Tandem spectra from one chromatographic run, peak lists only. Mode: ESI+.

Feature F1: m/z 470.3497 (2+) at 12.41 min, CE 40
65.6851 5 | 71.0497 5 | 73.0285 5 | 87.0440 5 | 87.0805 11 | 89.0598 100 | 101.0604 5 | 101.0961 30 | 103.0756 21 | 133.0859 10 | 145.1221 10 | 147.1019 9 | 159.1376 20 | 184.0736 10 | 203.1636 8 | 417.2574 6 | 425.6678 6 | 428.9105 5

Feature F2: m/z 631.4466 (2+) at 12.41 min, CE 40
89.0595 100 | 101.0961 11 | 103.0756 15 | 123.5500 10 | 133.0555 10 | 133.0859 24 | 147.1020 15 | 158.1380 11 | 173.1528 13 | 320.8471 10 | 376.8967 12 | 425.9323 13 | 494.4304 12 | 505.2543 11

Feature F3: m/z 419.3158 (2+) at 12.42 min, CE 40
59.0494 100 | 61.6019 15 | 85.0764 17 | 85.4368 18 | 89.0599 32 | 97.9696 14 | 118.6403 15 | 121.8174 15 | 147.5572 14 | 156.1378 15 | 156.2751 15 | 165.4810 16 | 173.2968 15 | 216.6351 15 | 257.6153 17 | 633.3707 20 | 707.9184 19

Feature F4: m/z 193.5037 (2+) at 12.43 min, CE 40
56.2776 11 | 69.2995 11 | 84.9377 13 | 90.0819 14 | 102.9478 52 | 125.9643 63 | 132.9587 12 | 135.0433 100 | 143.9747 24 | 155.9749 57 | 178.9897 13 | 231.2471 11 | 246.6670 11 | 347.5586 13 | 351.1405 14

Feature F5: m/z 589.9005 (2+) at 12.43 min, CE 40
86.0292 22 | 89.0596 100 | 103.0761 30 | 137.5786 22 | 159.1373 36 | 162.3795 25 | 843.5281 28 | 945.6022 29

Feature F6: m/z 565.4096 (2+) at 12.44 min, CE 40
83.0854 5 | 87.0441 15 | 87.0804 5 | 89.0596 100 | 92.0835 7 | 101.0599 7 | 101.0958 19 | 103.0756 29 | 115.1115 4 | 122.0140 4 | 133.0859 31 | 145.1221 15 | 147.1019 18 | 159.1376 13 | 177.1118 5 | 191.1275 7 | 203.1650 8 | 680.2467 4

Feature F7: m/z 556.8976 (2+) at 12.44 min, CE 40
80.7530 6 | 83.0854 8 | 87.0440 12 | 89.0597 100 | 103.0752 16 | 133.0861 13 | 155.9604 7 | 171.2366 7 | 523.8676 8 | 541.4843 9

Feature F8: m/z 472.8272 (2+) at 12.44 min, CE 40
89.0596 72 | 92.9315 42 | 108.3048 42 | 160.1609 39 | 183.4814 42 | 193.4123 47 | 258.2404 44 | 595.7889 44 | 711.4460 100 | 769.5059 50 | 780.7057 43

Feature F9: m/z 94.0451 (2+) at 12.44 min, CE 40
50.5161 2 | 54.0341 2 | 59.5214 17 | 62.0240 5 | 68.5265 16 | 71.0291 100 | 71.5297 13 | 72.0279 7 | 77.5317 2 | 80.0344 53 | 80.5352 6 | 81.0332 2 | 82.5370 12 | 83.0380 4 | 91.5424 5 | 96.0443 2 | 100.0243 4 | 118.0348 2

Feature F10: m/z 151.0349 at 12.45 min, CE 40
57.9352 1 | 67.9350 2 | 68.9522 1 | 78.9989 2 | 87.0041 4 | 88.0041 72 | 91.0537 1 | 92.0828 2 | 97.0096 100 | 100.0244 1 | 106.0146 12 | 111.0201 8 | 115.9638 21 | 116.9719 8 | 133.9744 15 | 138.9798 5

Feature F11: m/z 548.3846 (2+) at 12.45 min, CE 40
87.0440 16 | 89.0596 100 | 103.0756 23 | 104.5535 15 | 133.0861 28 | 253.0498 15 | 308.9551 16 | 332.4306 17 | 515.9333 17 | 610.8272 16 | 625.3659 19 | 628.2891 17 | 916.0797 18

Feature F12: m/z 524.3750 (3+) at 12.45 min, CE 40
133.0855 75 | 133.1624 54 | 184.0735 100 | 227.5897 56 | 239.6274 57 | 407.5975 60 | 476.8459 63 | 557.3213 65 | 626.2925 62 | 709.7192 60 | 1134.2867 73 | 1363.1660 76

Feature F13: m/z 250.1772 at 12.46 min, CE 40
56.4397 21 | 60.7237 25 | 92.0836 47 | 93.5259 22 | 93.7297 26 | 250.1781 100

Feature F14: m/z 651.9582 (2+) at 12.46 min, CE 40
101.0962 45 | 131.1060 65 | 133.0859 100 | 162.8089 52 | 177.4292 50 | 249.4403 56 | 315.9912 49 | 349.3961 54 | 395.5264 54 | 399.1792 56

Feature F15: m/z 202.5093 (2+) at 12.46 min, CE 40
70.8078 58 | 72.8551 50 | 92.0760 100 | 150.3908 52 | 156.6476 55 | 297.5384 56 | 322.5714 54 | 400.7543 56

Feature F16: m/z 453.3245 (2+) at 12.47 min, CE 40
85.1008 57 | 89.0595 100 | 132.8170 57 | 165.3678 61 | 171.0742 56 | 687.5021 70

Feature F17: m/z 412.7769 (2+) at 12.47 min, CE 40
59.7456 17 | 61.7831 16 | 70.7005 17 | 74.3790 17 | 76.8280 16 | 86.0964 26 | 101.6313 18 | 102.3300 15 | 154.2020 17 | 163.0152 18 | 226.3591 18 | 254.2840 19 | 315.9959 17 | 319.1927 19 | 337.2035 100 | 372.1675 19 | 506.3597 37 | 790.3727 17

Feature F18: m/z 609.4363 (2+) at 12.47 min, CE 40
87.0441 23 | 89.0596 100 | 103.0757 22 | 107.6976 14 | 133.0861 31 | 161.8966 16 | 261.9038 15 | 566.2706 18

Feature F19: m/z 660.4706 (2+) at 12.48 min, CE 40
101.0599 24 | 101.0963 36 | 103.0756 83 | 106.8420 17 | 110.6411 17 | 111.6196 19 | 133.0861 100 | 143.2076 19 | 159.1375 31 | 177.1120 19 | 388.0952 17 | 712.7802 20

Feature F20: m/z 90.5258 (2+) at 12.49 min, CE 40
74.9889 100 | 103.5575 92 | 156.8204 87

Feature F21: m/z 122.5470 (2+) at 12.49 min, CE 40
56.9650 82 | 58.5047 10 | 61.0074 1 | 67.5099 40 | 70.0125 10 | 74.9754 1 | 76.5150 36 | 79.0179 87 | 79.5196 4 | 85.5205 5 | 88.0231 100 | 88.5249 4 | 90.5258 8 | 97.0285 8 | 99.5309 8

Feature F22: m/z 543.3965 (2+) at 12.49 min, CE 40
83.0854 5 | 86.0965 37 | 87.0440 14 | 87.0806 5 | 89.0596 92 | 101.0599 12 | 101.0958 18 | 103.0752 15 | 125.0001 23 | 133.0855 25 | 145.1221 14 | 147.1012 7 | 159.1382 16 | 184.0734 100 | 191.1275 5 | 203.1639 7 | 205.1446 5 | 514.3478 4

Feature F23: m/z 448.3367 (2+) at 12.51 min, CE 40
66.5811 8 | 69.0702 8 | 87.0441 12 | 87.0756 8 | 89.0595 100 | 101.0600 8 | 101.0960 17 | 103.0754 35 | 114.8004 8 | 133.0855 15 | 145.1223 8 | 147.1017 10 | 159.1376 15 | 203.1639 9 | 227.8006 8 | 307.0393 8 | 621.5651 8 | 710.3660 9

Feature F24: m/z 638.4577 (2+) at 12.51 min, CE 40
89.0597 100 | 90.2191 5 | 95.0917 5 | 101.0962 24 | 103.0757 27 | 131.1068 8 | 133.0862 31 | 145.1221 26 | 147.1013 13 | 159.1378 9 | 173.2070 6 | 177.1121 8 | 182.6084 7 | 184.2799 6 | 203.1641 7 | 284.6884 7 | 293.5432 6 | 590.0782 7

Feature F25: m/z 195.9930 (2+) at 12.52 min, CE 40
51.9403 22 | 56.9651 23 | 67.9349 26 | 68.9427 30 | 72.9370 55 | 85.9453 28 | 102.9478 60 | 103.9562 29 | 113.9636 76 | 125.9638 58 | 126.9720 26 | 131.9741 47 | 143.9741 21 | 149.9612 50 | 155.9738 100 | 167.9720 20 | 172.9772 22 | 178.9903 24

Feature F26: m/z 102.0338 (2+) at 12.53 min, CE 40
56.9651 37 | 58.5049 5 | 59.0606 17 | 60.0448 100 | 61.0399 18 | 61.0480 4 | 67.5100 18 | 76.5153 18 | 79.0180 10 | 85.5204 2 | 88.0231 14 | 97.0287 2 | 151.0906 1 | 172.5206 1

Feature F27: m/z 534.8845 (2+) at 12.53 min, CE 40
79.0102 13 | 80.5640 12 | 89.0596 100 | 92.0754 19 | 103.0753 32 | 120.2067 15 | 129.7864 12 | 133.0855 21 | 159.1378 23 | 168.3546 14 | 214.7155 13 | 480.7917 13 | 578.6912 16 | 936.9456 15 | 1007.3820 16 | 1039.0228 15

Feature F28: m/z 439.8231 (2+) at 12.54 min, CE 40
89.0598 100 | 89.0848 56 | 98.6465 47 | 140.1157 45 | 233.5081 50 | 778.3503 56

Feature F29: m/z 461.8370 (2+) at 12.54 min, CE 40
84.0388 37 | 92.0828 100 | 103.8859 45 | 116.2384 40 | 132.9234 44 | 145.5665 47 | 250.3338 37 | 379.7093 46

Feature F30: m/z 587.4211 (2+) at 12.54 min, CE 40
87.0441 15 | 89.0596 100 | 103.0760 22 | 115.1120 12 | 133.0862 19 | 145.1234 10 | 152.9004 10 | 173.1541 10 | 177.1129 13 | 195.2310 10 | 221.6378 9 | 525.7778 11 | 621.7838 10

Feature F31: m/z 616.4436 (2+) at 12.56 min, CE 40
87.0441 9 | 89.0596 100 | 101.0595 7 | 101.0962 9 | 103.0755 27 | 122.4925 5 | 133.0860 28 | 144.6399 5 | 145.1221 20 | 147.1019 7 | 159.1382 19 | 177.1125 8 | 191.1272 15 | 203.1638 9 | 387.1451 5 | 582.1116 5 | 635.4681 6 | 813.3072 5

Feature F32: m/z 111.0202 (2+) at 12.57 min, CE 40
57.9350 5 | 69.0702 6 | 87.0040 58 | 88.0041 64 | 88.5029 4 | 89.0018 5 | 96.0088 16 | 97.0096 100 | 98.0069 12 | 98.5122 4 | 99.5120 6 | 106.0146 6 | 113.9635 19 | 115.9639 27 | 116.9717 6 | 117.9594 7 | 131.9739 15 | 133.9745 17

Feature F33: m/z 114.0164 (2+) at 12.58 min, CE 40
59.5214 10 | 68.5266 6 | 71.0291 100 | 71.5296 6 | 74.0600 6 | 80.0344 58 | 80.5351 2 | 82.5371 18 | 90.0005 5 | 91.0008 6 | 91.5424 4 | 99.0059 8 | 100.0058 8 | 100.0239 3 | 118.0354 2 | 119.9568 3 | 121.9661 7 | 123.9644 2

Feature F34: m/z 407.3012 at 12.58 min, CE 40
57.0704 22 | 237.2516 17 | 312.0557 20 | 376.2595 100

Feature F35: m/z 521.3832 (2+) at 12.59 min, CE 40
73.0285 9 | 85.0650 7 | 86.0964 12 | 87.0440 8 | 87.0804 8 | 89.0596 100 | 101.0599 8 | 101.0961 20 | 103.0756 32 | 115.1125 7 | 124.9997 12 | 133.0857 24 | 147.1020 21 | 159.1383 28 | 166.9915 6 | 184.0731 40 | 191.1273 6 | 203.1625 12

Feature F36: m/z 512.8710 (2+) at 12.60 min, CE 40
86.0963 20 | 89.0596 100 | 101.0599 13 | 103.0756 15 | 124.9991 19 | 133.0854 13 | 141.6519 13 | 147.1013 13 | 159.1374 23 | 184.0734 67 | 287.6048 12 | 500.1836 13 | 604.0850 13 | 633.3018 13 | 642.7024 12 | 645.3474 14 | 838.4828 15 | 887.3944 15

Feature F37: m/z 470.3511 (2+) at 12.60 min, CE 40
86.0964 42 | 89.0597 100 | 103.0755 27 | 124.1420 19 | 125.1947 22 | 127.6969 20 | 156.9720 19 | 175.2651 19 | 184.0733 49 | 207.3487 21 | 255.5918 20 | 325.2269 25 | 387.4074 22 | 430.6591 25 | 435.7908 22 | 442.2480 23 | 466.4416 24 | 774.0049 23

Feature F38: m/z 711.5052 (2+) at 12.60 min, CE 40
101.0960 29 | 102.6521 31 | 103.0755 45 | 104.6371 26 | 133.0861 100 | 133.2596 24 | 135.5369 27 | 147.1021 35 | 159.1378 36 | 162.9273 28 | 222.2777 32 | 234.0543 29 | 424.1572 28 | 693.1245 28

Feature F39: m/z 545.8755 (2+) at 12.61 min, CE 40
86.0963 24 | 89.0596 97 | 129.8810 28 | 130.1264 21 | 136.2823 24 | 140.8360 20 | 163.0704 21 | 184.0736 100 | 201.4319 22 | 201.5755 21 | 244.0420 20 | 625.8168 25 | 777.6693 24

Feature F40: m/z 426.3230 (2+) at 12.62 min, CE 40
59.4984 17 | 60.1346 18 | 89.0599 100 | 91.2430 18 | 103.0756 27 | 119.1644 16 | 143.6192 17 | 201.8950 18 | 229.5144 17 | 506.3541 19 | 554.6933 19 | 743.3860 19 | 763.6738 20

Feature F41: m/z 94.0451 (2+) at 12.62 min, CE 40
50.5162 2 | 54.0341 2 | 58.9981 2 | 59.5214 20 | 68.0496 2 | 68.5265 16 | 71.0291 100 | 71.5298 18 | 72.0279 7 | 80.0344 52 | 80.5348 8 | 81.0334 1 | 82.5371 15 | 89.0395 2 | 91.5425 5 | 96.0443 2 | 100.0245 4 | 118.0348 5

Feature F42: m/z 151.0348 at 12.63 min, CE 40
57.9350 2 | 67.9350 1 | 78.9987 6 | 87.0041 5 | 88.0041 78 | 92.0762 1 | 97.0096 100 | 106.0146 18 | 111.0202 13 | 115.9637 21 | 116.9723 8 | 120.0259 1 | 128.0191 1 | 133.9745 17 | 138.9801 7

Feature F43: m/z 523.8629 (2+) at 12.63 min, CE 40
86.0960 35 | 89.0596 100 | 92.0827 71 | 101.0965 23 | 103.0751 25 | 132.5943 25 | 158.0371 24 | 159.1393 28 | 184.0735 46 | 204.3981 25 | 414.6107 23 | 671.2609 24 | 711.4440 26 | 755.4619 38 | 813.5149 35 | 857.5452 30 | 936.2674 30 | 973.8971 28

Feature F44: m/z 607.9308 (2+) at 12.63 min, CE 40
89.0596 100 | 101.0595 13 | 103.0756 17 | 118.4386 9 | 120.7720 10 | 133.0861 22 | 159.1375 17 | 313.6065 13 | 585.3099 11 | 594.9285 12

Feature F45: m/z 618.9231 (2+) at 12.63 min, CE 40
86.4849 27 | 89.0597 100 | 92.0763 38 | 103.0758 25 | 119.0238 19 | 120.1362 20 | 134.4724 22 | 226.4198 21 | 270.7325 20 | 322.5707 21 | 700.4155 30 | 743.1974 25 | 901.5683 30

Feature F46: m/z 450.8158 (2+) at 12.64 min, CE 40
161.9094 58 | 299.5495 48 | 606.8380 56 | 655.6818 59 | 711.4525 100

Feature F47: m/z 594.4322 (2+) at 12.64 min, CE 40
87.0441 14 | 87.0805 5 | 89.0596 100 | 101.0595 13 | 101.0961 20 | 103.0752 21 | 131.1070 5 | 133.0852 23 | 145.1221 14 | 147.1017 7 | 159.1377 7 | 191.1263 6 | 203.1638 7 | 206.7677 4 | 368.9240 4 | 534.0674 4 | 886.6068 4 | 979.4955 4

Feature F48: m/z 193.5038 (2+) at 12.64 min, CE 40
54.4469 11 | 57.0543 11 | 57.6641 11 | 84.9378 14 | 90.7383 11 | 102.9480 90 | 120.9594 12 | 125.9647 53 | 135.0436 97 | 137.9638 12 | 143.9747 52 | 155.9742 100 | 178.9907 14 | 206.6963 13 | 346.0143 12

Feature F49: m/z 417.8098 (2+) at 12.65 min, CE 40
59.0494 100 | 59.2543 16 | 74.2242 18 | 82.0377 15 | 89.0595 20 | 92.0829 66 | 131.4365 16 | 157.1700 15 | 207.0939 14 | 269.3556 15 | 291.2579 15 | 435.0602 17 | 696.2423 25

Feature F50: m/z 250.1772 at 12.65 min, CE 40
58.2251 23 | 92.0752 52 | 250.1778 100

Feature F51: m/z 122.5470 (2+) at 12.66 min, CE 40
56.9650 77 | 58.5047 8 | 61.0075 1 | 67.5100 36 | 70.0125 7 | 74.9753 1 | 76.5152 39 | 79.0179 76 | 79.5196 3 | 85.5206 5 | 88.0231 100 | 88.5250 5 | 90.5258 8 | 97.0285 10 | 99.5309 9

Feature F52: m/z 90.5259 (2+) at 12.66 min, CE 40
56.2026 89 | 67.2485 77 | 101.6254 95 | 117.5016 100 | 129.6002 95 | 139.9601 88

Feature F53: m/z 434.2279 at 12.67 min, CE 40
59.0315 25 | 61.0106 21 | 64.9938 12 | 73.0467 10 | 75.0262 16 | 77.0416 100 | 79.0210 44 | 86.0966 16 | 91.0576 80 | 93.0364 79 | 182.8258 9 | 286.9357 10 | 334.1720 12 | 411.2120 20 | 414.0174 11

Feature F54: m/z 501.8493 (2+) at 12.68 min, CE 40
89.0595 100 | 103.0748 46 | 107.1379 38 | 125.5615 41 | 352.4207 43 | 398.5856 54 | 419.5211 44 | 474.1997 52 | 627.2820 52 | 769.4960 59 | 783.4988 49 | 872.5576 56 | 940.3300 49 | 940.9716 53

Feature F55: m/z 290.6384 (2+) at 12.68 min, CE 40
56.9651 40 | 79.0546 18 | 86.0966 69 | 91.0543 34 | 104.1070 100 | 112.9911 15 | 124.9997 18 | 131.0016 16 | 138.5296 99 | 149.0125 18 | 157.5379 37 | 166.5430 15 | 172.9522 16 | 184.0736 81 | 198.9682 33 | 216.9787 29 | 290.6382 78 | 341.1787 39

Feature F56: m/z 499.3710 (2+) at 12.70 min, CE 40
70.3725 5 | 73.0282 8 | 87.0441 20 | 89.0596 100 | 92.0760 9 | 101.0600 6 | 101.0959 22 | 103.0754 34 | 105.8320 4 | 115.1121 5 | 133.0859 9 | 145.1220 20 | 147.1013 12 | 159.1376 10 | 285.2698 5 | 352.5708 5 | 425.2039 5

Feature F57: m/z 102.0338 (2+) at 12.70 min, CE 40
56.9651 23 | 58.5048 3 | 59.0606 18 | 60.0448 100 | 61.0397 12 | 61.0479 5 | 67.5099 10 | 76.5152 12 | 79.0180 8 | 85.5203 3 | 88.0231 12

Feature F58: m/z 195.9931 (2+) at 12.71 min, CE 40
51.9404 50 | 67.9350 46 | 68.9429 52 | 72.9370 48 | 84.9374 24 | 85.9454 46 | 102.9482 72 | 103.9561 23 | 113.9636 41 | 125.9637 47 | 126.9720 27 | 131.9510 24 | 131.9741 66 | 143.9748 39 | 149.9614 71 | 155.9740 100 | 167.9721 26 | 178.9902 24

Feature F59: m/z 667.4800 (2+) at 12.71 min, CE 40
101.0596 21 | 101.0907 24 | 101.7686 20 | 103.0752 50 | 105.3422 24 | 133.0855 100 | 146.9498 26 | 147.1014 54 | 151.4531 24 | 159.1373 29 | 191.1284 29 | 274.0427 23 | 778.6417 29

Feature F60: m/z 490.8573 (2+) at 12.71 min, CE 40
89.0593 100 | 103.0755 61 | 108.5593 53 | 131.1049 46 | 133.0854 52 | 142.5233 50 | 170.4552 53 | 264.9981 45 | 412.2338 44 | 445.4415 49 | 664.6282 50

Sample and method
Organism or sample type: Canis lupus familiaris
Acquired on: Thermo Q Exactive Orbitrap
Sample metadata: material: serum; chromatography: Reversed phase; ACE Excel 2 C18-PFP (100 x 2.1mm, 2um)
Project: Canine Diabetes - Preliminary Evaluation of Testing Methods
